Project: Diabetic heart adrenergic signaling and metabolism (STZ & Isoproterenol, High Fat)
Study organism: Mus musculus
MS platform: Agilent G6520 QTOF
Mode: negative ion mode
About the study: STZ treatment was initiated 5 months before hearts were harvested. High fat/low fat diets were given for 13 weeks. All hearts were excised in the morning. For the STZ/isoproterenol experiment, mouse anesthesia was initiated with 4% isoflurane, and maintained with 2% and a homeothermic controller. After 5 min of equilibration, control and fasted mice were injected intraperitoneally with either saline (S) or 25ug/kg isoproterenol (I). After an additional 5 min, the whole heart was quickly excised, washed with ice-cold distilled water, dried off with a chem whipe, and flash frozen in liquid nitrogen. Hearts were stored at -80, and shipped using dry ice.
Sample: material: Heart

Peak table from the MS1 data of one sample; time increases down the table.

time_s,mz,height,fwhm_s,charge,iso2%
118,531.271,8.7e2,14,-,-
118,701.329,8.6e2,12,-,-
118,146.028,7.9e2,15,-,-
119,447.252,1.5e3,8,-,-
119,541.250,1.1e3,13,-,-
119,569.267,8.5e2,16,-,-
119,577.266,8.5e2,11,-,-
119,415.205,8.0e2,11,-,-
119,561.285,7.7e2,6,-,-
119,111.046,7.4e2,10,-,-
120,289.059,1.2e3,13,-,-
120,439.185,1.1e3,19,-,-
120,565.285,1.1e3,21,-,-
120,699.335,9.0e2,17,-,-
120,549.278,7.5e2,9,-,-
120,731.342,7.3e2,23,-,-
120,715.337,6.9e2,25,-,-
121,581.959,1.6e3,21,-,-
121,373.189,1.4e3,8,-,-
121,256.093,1.3e3,15,-,-
121,485.213,1.1e3,8,-,-
121,488.288,9.7e2,10,-,-
121,436.287,9.4e2,7,-,-
121,631.285,9.2e2,19,-,-
121,633.296,8.4e2,16,-,-
121,579.278,8.3e2,10,-,-
121,121.040,7.5e2,8,-,-
121,177.043,7.1e2,13,-,-
121,509.251,6.9e2,9,-,-
122,471.240,1.6e3,5,-,-
122,539.253,1.3e3,21,-,-
122,493.238,1.0e3,5,-,-
122,657.300,9.8e2,6,-,-
122,208.934,8.8e2,7,-,-
122,459.308,8.6e2,10,-,-
122,631.294,8.4e2,12,-,-
122,675.316,8.0e2,8,-,-
122,619.287,8.0e2,20,-,-
122,431.212,8.0e2,5,-,-
122,602.532,7.3e2,11,-,-
122,567.282,7.1e2,7,-,-
123,501.245,1.2e3,7,-,-
123,529.254,1.1e3,6,-,-
123,641.307,9.4e2,17,-,-
123,113.025,8.7e2,22,-,-
124,457.225,9.6e2,9,-,-
124,475.270,9.0e2,15,-,-
124,376.139,7.5e2,8,-,-
124,615.273,7.1e2,5,-,-
125,322.308,1.3e3,6,-,-
125,497.249,1.3e3,4,-,-
125,655.323,9.3e2,25,-,-
125,420.296,8.9e2,8,-,-
125,146.029,8.2e2,9,-,-
125,728.997,8.0e2,15,-,-
126,116.963,1.5e3,17,-,-
126,793.312,1.4e3,13,1,49
126,155.070,1.0e3,12,-,-
126,225.100,1.0e3,9,-,-
126,399.194,7.3e2,11,-,-
127,113.061,1.8e3,15,-,-
127,227.194,8.0e2,17,-,-
128,410.344,1.3e3,5,-,-
128,623.574,1.3e3,10,-,-
128,213.082,9.5e2,4,-,-
128,479.300,9.3e2,8,-,-
128,208.072,7.5e2,13,-,-
128,160.044,7.0e2,10,-,-
129,149.010,1.5e3,6,-,-
129,474.386,1.4e3,5,-,-
129,299.043,1.3e3,6,-,-
129,360.127,1.2e3,6,-,-
129,120.039,1.2e3,33,-,-
129,701.587,1.2e3,12,-,-
129,298.048,1.2e3,5,-,-
129,373.184,1.1e3,8,-,-
129,617.482,1.1e3,7,1,-
129,659.201,7.3e2,10,-,-
130,477.329,1.0e3,7,-,-
130,435.174,9.4e2,14,-,-
130,436.278,9.1e2,12,-,-
130,76.970,8.4e2,23,-,-
130,340.321,8.1e2,7,-,-
131,268.802,1.5e3,13,-,-
131,314.905,1.0e3,12,-,-
131,266.804,8.4e2,8,-,-
131,541.240,7.5e2,13,-,-
131,604.277,6.9e2,4,-,-
132,376.295,1.6e3,6,-,-
132,571.463,1.4e3,7,-,-
132,543.237,1.3e3,8,-,-
132,497.245,1.2e3,9,-,-
132,420.290,1.1e3,8,-,-
132,603.276,1.0e3,12,-,-
132,1122.016,1.0e3,15,-,-
132,709.352,9.6e2,10,-,-
132,615.287,9.0e2,17,-,-
132,692.969,8.1e2,18,-,-
132,711.350,7.9e2,9,-,-
133,515.279,1.5e3,10,-,-
